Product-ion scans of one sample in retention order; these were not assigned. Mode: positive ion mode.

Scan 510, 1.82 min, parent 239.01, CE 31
# & m/z & Rel. Int. \\
1 & 193.06 & 100 \\
2 & 221.00 & 13 \\
3 & 222.02 & 21 \\

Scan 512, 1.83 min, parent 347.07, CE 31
# & m/z & Rel. Int. \\
1 & 128.17 & 4 \\
2 & 174.23 & 100 \\

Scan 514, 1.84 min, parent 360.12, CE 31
# & m/z & Rel. Int. \\
1 & 198.07 & 100 \\

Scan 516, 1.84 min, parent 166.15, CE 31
# & m/z & Rel. Int. \\
1 & 120.10 & 100 \\

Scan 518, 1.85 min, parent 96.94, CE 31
# & m/z & Rel. Int. \\
1 & 55.36 & 100 \\
2 & 69.08 & 83 \\
3 & 79.16 & 75 \\

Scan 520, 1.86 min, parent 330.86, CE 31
# & m/z & Rel. Int. \\
1 & 120.18 & 6 \\
2 & 166.10 & 100 \\

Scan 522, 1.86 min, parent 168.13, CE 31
# & m/z & Rel. Int. \\
1 & 120.24 & 24 \\
2 & 121.10 & 100 \\
3 & 122.12 & 5 \\
4 & 150.02 & 5 \\

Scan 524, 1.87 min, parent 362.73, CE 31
# & m/z & Rel. Int. \\
1 & 166.02 & 5 \\
2 & 197.23 & 4 \\
3 & 315.99 & 6 \\
4 & 344.14 & 100 \\
5 & 345.15 & 13 \\

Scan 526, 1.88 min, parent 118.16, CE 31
# & m/z & Rel. Int. \\
1 & 72.09 & 100 \\

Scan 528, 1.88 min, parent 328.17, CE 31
# & m/z & Rel. Int. \\
1 & 310.30 & 100 \\

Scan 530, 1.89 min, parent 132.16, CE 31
# & m/z & Rel. Int. \\
1 & 86.12 & 100 \\

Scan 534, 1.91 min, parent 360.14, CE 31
# & m/z & Rel. Int. \\
1 & 180.09 & 5 \\
2 & 198.08 & 100 \\

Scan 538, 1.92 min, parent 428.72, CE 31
# & m/z & Rel. Int. \\
1 & 347.66 & 100 \\

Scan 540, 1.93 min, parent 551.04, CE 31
# & m/z & Rel. Int. \\
1 & 192.06 & 5 \\
2 & 196.07 & 27 \\
3 & 198.16 & 6 \\
4 & 330.14 & 7 \\
5 & 389.04 & 100 \\

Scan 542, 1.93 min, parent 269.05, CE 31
# & m/z & Rel. Int. \\
1 & 206.16 & 14 \\
2 & 223.08 & 29 \\
3 & 251.98 & 100 \\

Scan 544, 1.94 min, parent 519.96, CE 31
# & m/z & Rel. Int. \\
1 & 196.10 & 100 \\
2 & 357.96 & 27 \\

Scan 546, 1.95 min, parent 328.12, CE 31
# & m/z & Rel. Int. \\
1 & 310.16 & 100 \\

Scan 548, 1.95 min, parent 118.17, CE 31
# & m/z & Rel. Int. \\
1 & 72.10 & 100 \\

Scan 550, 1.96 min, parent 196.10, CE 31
# & m/z & Rel. Int. \\
1 & 70.10 & 5 \\
2 & 89.07 & 14 \\
3 & 121.05 & 47 \\
4 & 133.15 & 14 \\
5 & 140.22 & 4 \\
6 & 164.00 & 100 \\
7 & 168.12 & 64 \\
8 & 169.11 & 5 \\
9 & 177.04 & 7 \\
10 & 181.11 & 10 \\

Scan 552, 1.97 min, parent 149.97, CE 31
# & m/z & Rel. Int. \\
1 & 121.02 & 35 \\
2 & 131.10 & 7 \\
3 & 132.48 & 26 \\
4 & 133.12 & 100 \\

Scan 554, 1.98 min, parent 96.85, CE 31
# & m/z & Rel. Int. \\
1 & 55.18 & 33 \\
2 & 69.09 & 76 \\
3 & 79.12 & 100 \\
4 & 97.06 & 13 \\

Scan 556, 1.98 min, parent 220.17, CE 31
# & m/z & Rel. Int. \\
1 & 90.10 & 38 \\
2 & 116.09 & 4 \\
3 & 184.11 & 24 \\
4 & 202.10 & 100 \\

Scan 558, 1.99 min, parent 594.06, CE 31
# & m/z & Rel. Int. \\
1 & 239.08 & 7 \\
2 & 415.07 & 12 \\
3 & 432.06 & 100 \\
4 & 576.07 & 4 \\

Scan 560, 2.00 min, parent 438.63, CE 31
# & m/z & Rel. Int. \\
1 & 196.18 & 75 \\
2 & 223.13 & 74 \\
3 & 363.09 & 32 \\
4 & 376.06 & 68 \\
5 & 379.03 & 32 \\
6 & 394.64 & 43 \\
7 & 420.07 & 98 \\
8 & 421.12 & 100 \\
9 & 423.45 & 48 \\
10 & 428.93 & 36 \\

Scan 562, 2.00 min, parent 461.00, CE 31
# & m/z & Rel. Int. \\
1 & 242.09 & 100 \\

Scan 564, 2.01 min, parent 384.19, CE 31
# & m/z & Rel. Int. \\
1 & 252.11 & 100 \\
2 & 253.12 & 6 \\

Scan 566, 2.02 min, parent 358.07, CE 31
# & m/z & Rel. Int. \\
1 & 196.08 & 100 \\

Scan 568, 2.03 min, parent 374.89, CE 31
# & m/z & Rel. Int. \\
1 & 271.19 & 13 \\
2 & 272.03 & 13 \\
3 & 299.04 & 56 \\
4 & 340.15 & 23 \\
5 & 356.47 & 46 \\
6 & 357.29 & 52 \\
7 & 358.03 & 100 \\
8 & 358.64 & 14 \\
9 & 359.24 & 17 \\
10 & 366.07 & 21 \\

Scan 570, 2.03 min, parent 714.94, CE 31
# & m/z & Rel. Int. \\
1 & 357.99 & 100 \\

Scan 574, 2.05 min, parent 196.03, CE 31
# & m/z & Rel. Int. \\
1 & 137.07 & 44 \\
2 & 154.07 & 100 \\
3 & 163.95 & 45 \\
4 & 179.14 & 7 \\

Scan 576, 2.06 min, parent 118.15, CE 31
# & m/z & Rel. Int. \\
1 & 72.08 & 100 \\

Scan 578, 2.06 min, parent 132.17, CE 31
# & m/z & Rel. Int. \\
1 & 86.13 & 100 \\

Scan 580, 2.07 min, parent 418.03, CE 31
# & m/z & Rel. Int. \\
1 & 384.32 & 7 \\
2 & 400.06 & 100 \\
3 & 406.88 & 8 \\

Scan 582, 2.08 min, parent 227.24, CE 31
# & m/z & Rel. Int. \\
1 & 100.20 & 5 \\
2 & 209.17 & 100 \\

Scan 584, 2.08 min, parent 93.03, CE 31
# & m/z & Rel. Int. \\
1 & 57.23 & 7 \\
2 & 75.12 & 100 \\

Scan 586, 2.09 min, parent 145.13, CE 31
# & m/z & Rel. Int. \\
1 & 85.09 & 100 \\
2 & 86.10 & 7 \\
3 & 99.08 & 8 \\
4 & 103.19 & 5 \\
5 & 126.23 & 6 \\
6 & 127.06 & 65 \\

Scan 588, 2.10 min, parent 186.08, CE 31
# & m/z & Rel. Int. \\
1 & 110.08 & 58 \\
2 & 120.08 & 12 \\
3 & 123.21 & 17 \\
4 & 139.17 & 22 \\
5 & 143.03 & 15 \\
6 & 157.11 & 24 \\
7 & 167.10 & 100 \\
8 & 168.27 & 53 \\
9 & 169.09 & 75 \\
10 & 170.11 & 75 \\

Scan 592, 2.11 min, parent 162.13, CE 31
# & m/z & Rel. Int. \\
1 & 116.26 & 41 \\
2 & 117.14 & 70 \\
3 & 130.11 & 50 \\
4 & 131.98 & 41 \\
5 & 133.09 & 29 \\
6 & 134.25 & 31 \\
7 & 143.10 & 47 \\
8 & 144.11 & 100 \\
9 & 145.08 & 85 \\
10 & 162.18 & 68 \\

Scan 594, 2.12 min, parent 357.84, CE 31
# & m/z & Rel. Int. \\
1 & 196.12 & 100 \\
2 & 269.05 & 24 \\
3 & 311.21 & 10 \\
4 & 312.29 & 8 \\
5 & 313.12 & 6 \\
6 & 326.11 & 15 \\
7 & 330.13 & 7 \\
8 & 339.10 & 9 \\
9 & 340.08 & 24 \\
10 & 347.77 & 10 \\

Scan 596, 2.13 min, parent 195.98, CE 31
# & m/z & Rel. Int. \\
1 & 70.11 & 5 \\
2 & 137.09 & 40 \\
3 & 154.07 & 86 \\
4 & 163.95 & 100 \\
5 & 179.09 & 8 \\

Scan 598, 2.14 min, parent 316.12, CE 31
# & m/z & Rel. Int. \\
1 & 270.11 & 100 \\
2 & 271.09 & 12 \\

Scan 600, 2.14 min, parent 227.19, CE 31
# & m/z & Rel. Int. \\
1 & 100.12 & 6 \\
2 & 209.18 & 100 \\

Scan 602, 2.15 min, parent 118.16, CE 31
# & m/z & Rel. Int. \\
1 & 72.09 & 100 \\

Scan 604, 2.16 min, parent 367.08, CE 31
# & m/z & Rel. Int. \\
1 & 229.15 & 12 \\
2 & 331.13 & 11 \\
3 & 349.10 & 100 \\

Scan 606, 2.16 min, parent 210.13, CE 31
# & m/z & Rel. Int. \\
1 & 191.09 & 28 \\
2 & 192.10 & 100 \\
3 & 193.12 & 48 \\

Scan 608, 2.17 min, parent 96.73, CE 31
# & m/z & Rel. Int. \\
1 & 55.04 & 20 \\
2 & 69.15 & 39 \\
3 & 79.20 & 100 \\

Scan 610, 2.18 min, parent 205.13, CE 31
# & m/z & Rel. Int. \\
1 & 188.20 & 100 \\

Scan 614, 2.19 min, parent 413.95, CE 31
# & m/z & Rel. Int. \\
1 & 188.09 & 31 \\
2 & 191.18 & 5 \\
3 & 192.14 & 17 \\
4 & 193.15 & 7 \\
5 & 205.09 & 91 \\
6 & 210.09 & 100 \\

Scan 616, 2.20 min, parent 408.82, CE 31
# & m/z & Rel. Int. \\
1 & 188.11 & 29 \\
2 & 205.10 & 100 \\

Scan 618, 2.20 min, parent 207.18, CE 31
# & m/z & Rel. Int. \\
1 & 189.05 & 100 \\
2 & 190.08 & 19 \\

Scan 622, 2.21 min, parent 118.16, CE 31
# & m/z & Rel. Int. \\
1 & 72.09 & 100 \\

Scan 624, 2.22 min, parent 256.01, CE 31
# & m/z & Rel. Int. \\
1 & 239.14 & 100 \\

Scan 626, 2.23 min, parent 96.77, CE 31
# & m/z & Rel. Int. \\
1 & 55.19 & 42 \\
2 & 67.18 & 15 \\
3 & 69.06 & 100 \\
4 & 79.10 & 94 \\
5 & 79.73 & 5 \\
6 & 97.11 & 21 \\

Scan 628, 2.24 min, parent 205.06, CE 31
# & m/z & Rel. Int. \\
1 & 188.07 & 100 \\

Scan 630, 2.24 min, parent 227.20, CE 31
# & m/z & Rel. Int. \\
1 & 100.12 & 5 \\
2 & 209.18 & 100 \\

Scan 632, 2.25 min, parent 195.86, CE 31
# & m/z & Rel. Int. \\
1 & 163.95 & 100 \\

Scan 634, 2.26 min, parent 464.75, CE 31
# & m/z & Rel. Int. \\
1 & 161.12 & 4 \\
2 & 189.05 & 10 \\
3 & 395.53 & 9 \\
4 & 409.24 & 6 \\
5 & 438.19 & 6 \\
6 & 444.15 & 100 \\
7 & 446.24 & 6 \\
8 & 452.84 & 30 \\

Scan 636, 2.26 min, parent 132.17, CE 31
# & m/z & Rel. Int. \\
1 & 86.13 & 100 \\

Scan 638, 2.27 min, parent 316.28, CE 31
# & m/z & Rel. Int. \\
1 & 102.12 & 100 \\
2 & 123.14 & 22 \\
3 & 184.17 & 7 \\

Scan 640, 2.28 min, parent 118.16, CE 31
# & m/z & Rel. Int. \\
1 & 72.13 & 100 \\

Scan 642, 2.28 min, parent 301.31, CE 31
# & m/z & Rel. Int. \\
1 & 101.14 & 8 \\
2 & 145.14 & 42 \\
3 & 159.17 & 12 \\
4 & 160.13 & 25 \\
5 & 201.17 & 54 \\
6 & 202.19 & 10 \\
7 & 203.20 & 13 \\
8 & 220.19 & 30 \\
9 & 244.17 & 100 \\
10 & 245.23 & 18 \\

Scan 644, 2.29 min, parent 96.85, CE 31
# & m/z & Rel. Int. \\
1 & 55.17 & 62 \\
2 & 67.14 & 19 \\
3 & 69.20 & 81 \\
4 & 79.19 & 100 \\
5 & 88.21 & 8 \\
6 & 97.19 & 6 \\

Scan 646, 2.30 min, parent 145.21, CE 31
# & m/z & Rel. Int. \\
1 & 85.10 & 100 \\
2 & 86.15 & 6 \\
3 & 99.05 & 8 \\
4 & 103.15 & 6 \\
5 & 127.03 & 68 \\

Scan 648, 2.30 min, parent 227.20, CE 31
# & m/z & Rel. Int. \\
1 & 100.13 & 6 \\
2 & 209.18 & 100 \\

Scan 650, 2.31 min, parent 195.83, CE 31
# & m/z & Rel. Int. \\
1 & 164.00 & 100 \\

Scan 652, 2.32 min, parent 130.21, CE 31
# & m/z & Rel. Int. \\
1 & 57.11 & 15 \\
2 & 74.14 & 100 \\
3 & 130.20 & 47 \\

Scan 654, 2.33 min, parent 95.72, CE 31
# & m/z & Rel. Int. \\
1 & 63.09 & 5 \\
2 & 67.16 & 100 \\
3 & 68.17 & 14 \\
4 & 69.26 & 12 \\
5 & 77.14 & 17 \\

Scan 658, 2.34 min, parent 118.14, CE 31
# & m/z & Rel. Int. \\
1 & 72.23 & 100 \\

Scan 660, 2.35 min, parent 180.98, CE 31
# & m/z & Rel. Int. \\
1 & 132.35 & 5 \\
2 & 133.16 & 63 \\
3 & 134.12 & 100 \\
4 & 135.10 & 26 \\
5 & 148.98 & 94 \\
6 & 152.09 & 5 \\
7 & 162.10 & 10 \\
8 & 163.08 & 26 \\
9 & 164.14 & 4 \\

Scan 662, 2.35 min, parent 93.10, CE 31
# & m/z & Rel. Int. \\
1 & 57.21 & 10 \\
2 & 71.94 & 6 \\
3 & 75.08 & 100 \\

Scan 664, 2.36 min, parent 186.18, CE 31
# & m/z & Rel. Int. \\
1 & 110.07 & 75 \\
2 & 123.04 & 16 \\
3 & 127.19 & 14 \\
4 & 139.15 & 23 \\
5 & 157.23 & 26 \\
6 & 158.17 & 14 \\
7 & 167.08 & 100 \\
8 & 168.24 & 67 \\
9 & 169.06 & 80 \\
10 & 170.08 & 55 \\

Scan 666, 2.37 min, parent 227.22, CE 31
# & m/z & Rel. Int. \\
1 & 100.15 & 6 \\
2 & 209.18 & 100 \\

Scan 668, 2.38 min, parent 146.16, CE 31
# & m/z & Rel. Int. \\
1 & 85.11 & 100 \\
2 & 86.11 & 15 \\
3 & 99.15 & 8 \\
4 & 103.18 & 5 \\
5 & 127.08 & 65 \\
6 & 128.11 & 12 \\
7 & 129.14 & 4 \\

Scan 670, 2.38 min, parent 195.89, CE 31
# & m/z & Rel. Int. \\
1 & 163.99 & 100 \\

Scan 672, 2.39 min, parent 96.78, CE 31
# & m/z & Rel. Int. \\
1 & 55.10 & 43 \\
2 & 69.15 & 68 \\
3 & 79.15 & 100 \\

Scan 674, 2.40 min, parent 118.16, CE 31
# & m/z & Rel. Int. \\
1 & 72.10 & 100 \\

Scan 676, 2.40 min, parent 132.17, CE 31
# & m/z & Rel. Int. \\
1 & 86.16 & 100 \\

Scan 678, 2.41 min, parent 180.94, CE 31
# & m/z & Rel. Int. \\
1 & 132.21 & 4 \\
2 & 133.14 & 66 \\
3 & 134.15 & 100 \\
4 & 135.12 & 27 \\
5 & 148.98 & 71 \\
6 & 152.09 & 7 \\
7 & 153.15 & 6 \\
8 & 162.05 & 11 \\
9 & 163.07 & 38 \\
10 & 164.05 & 4 \\

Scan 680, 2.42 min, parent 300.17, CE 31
# & m/z & Rel. Int. \\
1 & 283.15 & 100 \\

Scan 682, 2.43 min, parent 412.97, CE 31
# & m/z & Rel. Int. \\
1 & 281.11 & 100 \\

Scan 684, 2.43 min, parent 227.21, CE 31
# & m/z & Rel. Int. \\
1 & 100.19 & 6 \\
2 & 114.19 & 6 \\
3 & 209.18 & 100 \\

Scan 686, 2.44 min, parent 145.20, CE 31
# & m/z & Rel. Int. \\
1 & 85.11 & 100 \\
2 & 86.17 & 8 \\
3 & 99.14 & 9 \\
4 & 103.10 & 5 \\
5 & 126.21 & 5 \\
6 & 127.08 & 69 \\

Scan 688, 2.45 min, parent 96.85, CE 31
# & m/z & Rel. Int. \\
1 & 55.16 & 36 \\
2 & 67.09 & 7 \\
3 & 69.16 & 82 \\
4 & 79.12 & 100 \\
5 & 97.21 & 6 \\

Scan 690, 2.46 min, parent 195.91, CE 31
# & m/z & Rel. Int. \\
1 & 163.95 & 100 \\
2 & 177.05 & 4 \\
3 & 178.07 & 5 \\

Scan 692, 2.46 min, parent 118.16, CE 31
# & m/z & Rel. Int. \\
1 & 72.13 & 100 \\

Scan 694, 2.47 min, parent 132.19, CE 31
# & m/z & Rel. Int. \\
1 & 86.22 & 100 \\

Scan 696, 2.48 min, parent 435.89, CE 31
# & m/z & Rel. Int. \\
1 & 203.09 & 14 \\
2 & 317.24 & 6 \\
3 & 342.90 & 18 \\
4 & 351.88 & 11 \\
5 & 356.82 & 13 \\
6 & 365.90 & 6 \\
7 & 408.69 & 6 \\
8 & 417.93 & 9 \\
9 & 421.39 & 22 \\
10 & 423.85 & 100 \\

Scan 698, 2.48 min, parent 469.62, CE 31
# & m/z & Rel. Int. \\
1 & 189.04 & 11 \\
2 & 286.21 & 4 \\
3 & 402.40 & 8 \\
4 & 416.26 & 4 \\
5 & 443.03 & 7 \\
6 & 446.40 & 7 \\
7 & 448.86 & 100 \\
8 & 457.47 & 31 \\

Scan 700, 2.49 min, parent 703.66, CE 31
# & m/z & Rel. Int. \\
1 & 543.10 & 23 \\
2 & 552.07 & 100 \\
3 & 609.68 & 42 \\
4 & 629.12 & 35 \\
5 & 638.15 & 73 \\
6 & 647.07 & 40 \\
7 & 681.55 & 27 \\
8 & 685.58 & 47 \\
9 & 694.42 & 74 \\
10 & 695.09 & 55 \\

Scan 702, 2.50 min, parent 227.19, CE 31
# & m/z & Rel. Int. \\
1 & 100.12 & 7 \\
2 & 209.15 & 100 \\

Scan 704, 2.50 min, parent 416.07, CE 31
# & m/z & Rel. Int. \\
1 & 343.05 & 5 \\
2 & 399.00 & 100 \\

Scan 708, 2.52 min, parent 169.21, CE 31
# & m/z & Rel. Int. \\
1 & 150.10 & 5 \\
2 & 151.13 & 100 \\
3 & 152.18 & 14 \\

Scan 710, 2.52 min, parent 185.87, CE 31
# & m/z & Rel. Int. \\
1 & 110.08 & 100 \\
2 & 111.15 & 23 \\
3 & 167.06 & 30 \\
4 & 168.08 & 14 \\
5 & 169.10 & 17 \\
6 & 170.09 & 8 \\

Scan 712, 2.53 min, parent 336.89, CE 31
# & m/z & Rel. Int. \\
1 & 291.14 & 21 \\
2 & 293.17 & 23 \\
3 & 295.30 & 100 \\
4 & 304.26 & 29 \\
5 & 308.22 & 24 \\
6 & 309.15 & 49 \\
7 & 310.19 & 44 \\
8 & 318.16 & 19 \\
9 & 319.29 & 33 \\
10 & 320.20 & 33 \\

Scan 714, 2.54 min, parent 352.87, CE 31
# & m/z & Rel. Int. \\
1 & 202.05 & 30 \\
2 & 213.87 & 90 \\
3 & 215.07 & 56 \\
4 & 216.08 & 76 \\
5 & 217.06 & 25 \\
6 & 294.05 & 34 \\
7 & 308.13 & 21 \\
8 & 311.10 & 100 \\
9 & 334.03 & 21 \\
10 & 335.19 & 26 \\

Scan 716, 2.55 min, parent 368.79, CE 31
# & m/z & Rel. Int. \\
1 & 185.17 & 100 \\
2 & 281.14 & 15 \\
3 & 322.28 & 27 \\
4 & 338.46 & 50 \\
5 & 339.22 & 32 \\
6 & 341.18 & 19 \\
7 & 350.25 & 19 \\
8 & 351.23 & 19 \\
9 & 360.25 & 36 \\
10 & 361.14 & 41 \\

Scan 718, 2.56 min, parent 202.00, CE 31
# & m/z & Rel. Int. \\
1 & 111.04 & 11 \\
2 & 129.07 & 17 \\
3 & 142.11 & 19 \\
4 & 156.15 & 17 \\
5 & 157.20 & 14 \\
6 & 159.17 & 100 \\
7 & 160.19 & 19 \\
8 & 183.09 & 22 \\
9 & 184.11 & 59 \\
10 & 185.13 & 60 \\

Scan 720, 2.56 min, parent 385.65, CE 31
# & m/z & Rel. Int. \\
1 & 256.10 & 27 \\
2 & 256.98 & 31 \\
3 & 339.26 & 28 \\
4 & 341.15 & 82 \\
5 & 342.01 & 78 \\
6 & 352.82 & 29 \\
7 & 366.08 & 29 \\
8 & 367.16 & 100 \\
9 & 368.16 & 63 \\
10 & 369.19 & 25 \\

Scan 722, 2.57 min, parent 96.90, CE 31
# & m/z & Rel. Int. \\
1 & 55.40 & 30 \\
2 & 67.08 & 32 \\
3 & 69.01 & 69 \\
4 & 79.19 & 100 \\
5 & 97.24 & 27 \\

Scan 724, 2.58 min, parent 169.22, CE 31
# & m/z & Rel. Int. \\
1 & 150.11 & 17 \\
2 & 151.10 & 100 \\
3 & 152.09 & 6 \\

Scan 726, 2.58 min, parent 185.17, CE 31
# & m/z & Rel. Int. \\
1 & 109.17 & 7 \\
2 & 110.11 & 100 \\
3 & 167.06 & 31 \\

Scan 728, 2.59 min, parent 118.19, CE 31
# & m/z & Rel. Int. \\
1 & 72.10 & 100 \\

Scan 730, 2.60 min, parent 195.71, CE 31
# & m/z & Rel. Int. \\
1 & 138.12 & 13 \\
2 & 152.12 & 6 \\
3 & 153.11 & 23 \\
4 & 154.15 & 5 \\
5 & 163.16 & 10 \\
6 & 163.99 & 100 \\
7 & 167.09 & 4 \\
8 & 177.14 & 11 \\
9 & 178.10 & 10 \\

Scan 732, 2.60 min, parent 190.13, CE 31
# & m/z & Rel. Int. \\
1 & 144.10 & 8 \\
2 & 171.98 & 100 \\
3 & 173.01 & 10 \\
4 & 190.04 & 25 \\

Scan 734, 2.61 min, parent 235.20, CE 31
# & m/z & Rel. Int. \\
1 & 86.14 & 100 \\

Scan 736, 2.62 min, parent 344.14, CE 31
# & m/z & Rel. Int. \\
1 & 327.18 & 100 \\

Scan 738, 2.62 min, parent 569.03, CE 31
# & m/z & Rel. Int. \\
1 & 223.11 & 100 \\
2 & 224.13 & 12 \\
3 & 447.38 & 6 \\
4 & 510.86 & 22 \\
5 & 511.64 & 6 \\
6 & 512.26 & 13 \\
7 & 516.29 & 6 \\
8 & 517.00 & 13 \\
9 & 535.70 & 12 \\
10 & 556.94 & 17 \\

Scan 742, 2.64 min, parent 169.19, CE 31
# & m/z & Rel. Int. \\
1 & 150.21 & 19 \\
2 & 151.15 & 100 \\

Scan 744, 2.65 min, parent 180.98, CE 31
# & m/z & Rel. Int. \\
1 & 121.17 & 5 \\
2 & 133.16 & 63 \\
3 & 134.14 & 100 \\
4 & 135.11 & 30 \\
5 & 138.16 & 12 \\
6 & 148.99 & 43 \\
7 & 153.12 & 4 \\
8 & 162.11 & 11 \\
9 & 163.04 & 23 \\
10 & 164.14 & 4 \\

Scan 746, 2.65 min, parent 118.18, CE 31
# & m/z & Rel. Int. \\
1 & 72.13 & 100 \\

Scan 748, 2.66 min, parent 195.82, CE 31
# & m/z & Rel. Int. \\
1 & 163.93 & 100 \\
2 & 177.07 & 6 \\
3 & 178.10 & 6 \\

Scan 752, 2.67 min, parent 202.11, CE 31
# & m/z & Rel. Int. \\
1 & 154.13 & 5 \\
2 & 155.12 & 27 \\
3 & 156.07 & 100 \\
4 & 157.09 & 7 \\
5 & 184.99 & 10 \\

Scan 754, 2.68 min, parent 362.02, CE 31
# & m/z & Rel. Int. \\
1 & 344.10 & 100 \\

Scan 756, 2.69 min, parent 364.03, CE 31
# & m/z & Rel. Int. \\
1 & 345.13 & 49 \\
2 & 346.11 & 100 \\

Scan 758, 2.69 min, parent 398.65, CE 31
# & m/z & Rel. Int. \\
1 & 246.03 & 62 \\
2 & 289.90 & 26 \\
3 & 307.18 & 36 \\
4 & 352.31 & 92 \\
5 & 354.00 & 60 \\
6 & 354.71 & 32 \\
7 & 372.05 & 37 \\
8 & 380.27 & 100 \\
9 & 381.22 & 45 \\
10 & 382.36 & 26 \\

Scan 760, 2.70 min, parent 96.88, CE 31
# & m/z & Rel. Int. \\
1 & 79.26 & 86 \\
2 & 97.03 & 100 \\

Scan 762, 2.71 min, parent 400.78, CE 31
# & m/z & Rel. Int. \\
1 & 154.11 & 8 \\
2 & 196.10 & 8 \\
3 & 200.09 & 100 \\
4 & 201.06 & 67 \\
5 & 202.15 & 19 \\
6 & 331.26 & 4 \\
7 & 341.30 & 6 \\
8 & 354.04 & 6 \\
9 & 382.02 & 12 \\
10 & 383.17 & 16 \\

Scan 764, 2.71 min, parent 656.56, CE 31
# & m/z & Rel. Int. \\
1 & 563.16 & 4 \\
2 & 569.45 & 6 \\
3 & 595.21 & 15 \\
4 & 595.93 & 8 \\
5 & 623.30 & 10 \\
6 & 643.25 & 10 \\
7 & 644.81 & 100 \\
8 & 647.67 & 9 \\

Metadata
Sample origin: Rattus norvegicus
Mass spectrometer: Thermo Q Exactive Orbitrap
Run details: material: brain tissue; method: positive mode, reversed phase C18-PFP; chromatography: Reversed phase; ACE Excel 2 C18-PFP (100 x 2.1mm, 2um)
Title: Cocaine administration and withdrawal
